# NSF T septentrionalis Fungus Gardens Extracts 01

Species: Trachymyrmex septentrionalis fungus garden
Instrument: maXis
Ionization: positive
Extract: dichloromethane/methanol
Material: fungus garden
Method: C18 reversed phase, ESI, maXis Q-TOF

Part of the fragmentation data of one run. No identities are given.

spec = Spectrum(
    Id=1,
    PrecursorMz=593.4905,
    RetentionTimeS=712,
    msms=[
    (188.096,98),
    (277.152,97),
    (285.013,72),
    (299.309,77),
    (315.195,1000),
    (316.199,125),
    (316.226,79),
    (487.247,83),
    (532.331,61),
    (533.243,60),
    (534.257,43),
    (590.352,65),
    (593.491,132)
]
)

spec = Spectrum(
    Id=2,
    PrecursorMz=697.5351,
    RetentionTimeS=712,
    msms=[
    (203.105,44),
    (205.211,71),
    (233.190,154),
    (239.125,309),
    (267.015,60),
    (278.180,68),
    (313.244,92),
    (317.170,1000),
    (318.177,157),
    (336.181,92),
    (359.038,74),
    (395.369,52),
    (408.317,118),
    (409.316,79),
    (411.271,91),
    (419.253,217),
    (424.386,58),
    (440.332,77),
    (443.167,68),
    (461.150,87),
    (465.330,78),
    (507.054,72),
    (517.416,77),
    (518.443,66),
    (519.419,62),
    (523.445,55),
    (573.518,72),
    (595.460,196),
    (597.478,53),
    (613.497,60),
    (678.583,52),
    (680.595,46),
    (680.677,49),
    (695.525,65),
    (695.566,64),
    (695.638,60)
]
)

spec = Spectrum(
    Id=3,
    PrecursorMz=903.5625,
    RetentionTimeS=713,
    msms=[
    (221.085,127),
    (225.043,116),
    (239.095,146),
    (281.055,169),
    (285.008,58),
    (299.062,361),
    (300.062,55),
    (341.018,143),
    (355.068,412),
    (356.068,131),
    (359.028,400),
    (429.088,395),
    (430.100,76),
    (475.016,66),
    (492.249,74),
    (515.249,96),
    (516.238,68),
    (519.236,144),
    (520.244,599),
    (521.253,196),
    (548.273,95),
    (549.270,60),
    (575.263,320),
    (576.265,109),
    (593.271,102),
    (606.277,544),
    (607.278,310),
    (609.257,53),
    (635.268,55),
    (661.306,245),
    (662.313,62),
    (885.546,209),
    (886.557,329),
    (887.558,119),
    (901.540,57),
    (903.561,1000)
]
)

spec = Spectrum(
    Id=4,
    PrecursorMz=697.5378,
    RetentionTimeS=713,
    msms=[
    (221.120,117),
    (222.125,100),
    (225.106,121),
    (231.177,79),
    (239.127,526),
    (259.168,101),
    (277.180,96),
    (298.290,109),
    (317.172,1000),
    (318.178,320),
    (335.184,92),
    (346.167,146),
    (355.066,107),
    (408.310,170),
    (410.322,96),
    (419.239,277),
    (420.242,93),
    (426.321,92),
    (440.318,101),
    (445.327,95),
    (469.327,104),
    (519.279,98),
    (531.431,100),
    (575.517,143),
    (576.488,95),
    (595.466,275),
    (597.489,146),
    (598.471,141),
    (614.474,96),
    (635.556,152),
    (654.326,92),
    (694.548,120),
    (694.608,86),
    (695.459,86),
    (695.567,84),
    (697.532,118)
]
)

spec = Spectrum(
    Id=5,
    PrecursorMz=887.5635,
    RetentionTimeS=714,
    msms=[
    (363.194,41),
    (519.243,48),
    (533.264,70),
    (534.266,57),
    (549.251,70),
    (565.229,59),
    (592.259,135),
    (593.264,51),
    (593.295,48),
    (594.274,40),
    (595.293,38),
    (609.269,74),
    (819.648,38),
    (825.520,52),
    (826.534,56),
    (869.553,62),
    (870.564,54),
    (885.548,950),
    (887.561,1000)
]
)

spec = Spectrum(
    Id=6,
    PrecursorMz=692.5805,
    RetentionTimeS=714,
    msms=[
    (175.113,129),
    (175.149,116),
    (181.121,915),
    (220.122,172),
    (237.182,162),
    (240.109,166),
    (249.184,102),
    (277.180,1000),
    (278.176,162),
    (296.195,125),
    (309.271,106),
    (310.022,112),
    (311.117,104),
    (317.163,133),
    (358.976,98),
    (359.270,106),
    (393.235,148),
    (411.392,98),
    (456.058,89),
    (463.351,110),
    (475.290,108),
    (509.156,102),
    (517.125,125),
    (591.518,110),
    (609.422,112),
    (611.573,114),
    (633.540,172),
    (651.564,118),
    (659.487,160),
    (689.592,154),
    (689.679,100),
    (690.218,119),
    (690.433,127),
    (690.536,150),
    (690.570,266),
    (690.682,125)
]
)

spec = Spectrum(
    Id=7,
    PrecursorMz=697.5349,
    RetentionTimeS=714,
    msms=[
    (177.086,107),
    (177.163,115),
    (203.107,89),
    (225.048,110),
    (239.122,1000),
    (240.133,176),
    (253.196,94),
    (262.259,100),
    (279.184,94),
    (298.275,73),
    (317.169,465),
    (335.199,245),
    (359.029,105),
    (359.255,89),
    (409.318,76),
    (411.395,86),
    (412.368,76),
    (415.087,75),
    (419.235,100),
    (429.088,98),
    (517.421,134),
    (520.450,180),
    (595.461,73),
    (600.475,69),
    (626.594,115),
    (633.586,102),
    (662.608,89),
    (663.606,117),
    (681.534,85),
    (682.480,71),
    (682.604,69),
    (694.571,75),
    (694.612,152),
    (695.522,177),
    (695.611,77),
    (697.539,142)
]
)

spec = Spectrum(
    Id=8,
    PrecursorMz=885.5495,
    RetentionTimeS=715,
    msms=[
    (347.012,23),
    (453.243,32),
    (499.231,25),
    (533.248,14),
    (549.259,54),
    (550.244,25),
    (560.253,21),
    (575.245,17),
    (576.259,35),
    (592.257,82),
    (593.283,83),
    (595.285,17),
    (607.251,25),
    (609.251,108),
    (749.590,26),
    (776.845,35),
    (782.569,36),
    (810.550,12),
    (824.647,20),
    (825.527,60),
    (825.586,11),
    (826.548,22),
    (828.547,20),
    (833.910,19),
    (835.576,20),
    (842.969,21),
    (854.547,12),
    (869.548,42),
    (869.610,19),
    (870.516,15),
    (870.576,45),
    (871.555,27),
    (872.373,17),
    (881.512,28),
    (882.561,21),
    (885.553,1000)
]
)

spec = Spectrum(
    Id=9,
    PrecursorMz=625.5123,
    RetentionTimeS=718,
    msms=[
    (205.087,154),
    (245.032,89),
    (265.043,86),
    (286.106,90),
    (286.217,147),
    (311.195,113),
    (341.040,87),
    (344.226,74),
    (347.014,59),
    (347.154,150),
    (347.217,1000),
    (347.270,50),
    (348.225,500),
    (349.239,80),
    (350.233,101),
    (351.880,56),
    (359.025,124),
    (383.167,94),
    (387.814,143),
    (417.419,84),
    (487.169,71),
    (568.272,60),
    (569.454,71),
    (587.981,164),
    (622.546,110),
    (623.310,140),
    (623.412,113),
    (623.490,123)
]
)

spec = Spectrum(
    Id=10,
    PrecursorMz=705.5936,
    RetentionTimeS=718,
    msms=[
    (227.030,70),
    (229.189,57),
    (273.183,90),
    (281.051,80),
    (285.226,90),
    (290.214,68),
    (293.146,79),
    (299.053,85),
    (313.188,97),
    (316.203,64),
    (351.262,72),
    (353.247,59),
    (355.074,84),
    (357.065,116),
    (359.031,135),
    (389.267,76),
    (423.359,54),
    (533.258,56),
    (539.351,155),
    (589.519,60),
    (607.031,53),
    (607.379,54),
    (612.913,82),
    (619.846,72),
    (622.462,79),
    (645.448,63),
    (645.539,66),
    (649.478,81),
    (655.931,62),
    (660.751,50),
    (663.495,56),
    (667.375,53),
    (685.561,53),
    (702.647,69),
    (703.440,54),
    (705.597,1000)
]
)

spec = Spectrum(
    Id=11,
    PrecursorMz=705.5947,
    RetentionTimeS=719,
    msms=[
    (217.121,51),
    (221.119,123),
    (223.065,169),
    (227.035,103),
    (230.155,88),
    (283.035,94),
    (291.211,85),
    (300.055,83),
    (302.235,88),
    (303.168,100),
    (313.698,91),
    (319.165,81),
    (341.017,56),
    (355.073,53),
    (356.064,97),
    (358.064,64),
    (359.024,105),
    (400.991,52),
    (441.255,81),
    (449.210,62),
    (452.279,79),
    (466.283,64),
    (568.373,83),
    (589.527,60),
    (602.513,59),
    (605.546,65),
    (627.537,87),
    (641.505,85),
    (646.534,59),
    (667.575,74),
    (685.452,65),
    (690.955,103),
    (703.512,81),
    (703.568,189),
    (703.617,161),
    (705.594,1000)
]
)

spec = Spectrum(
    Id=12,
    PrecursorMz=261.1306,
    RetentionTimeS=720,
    msms=[
    (207.126,53),
    (242.875,66),
    (261.131,1000)
]
)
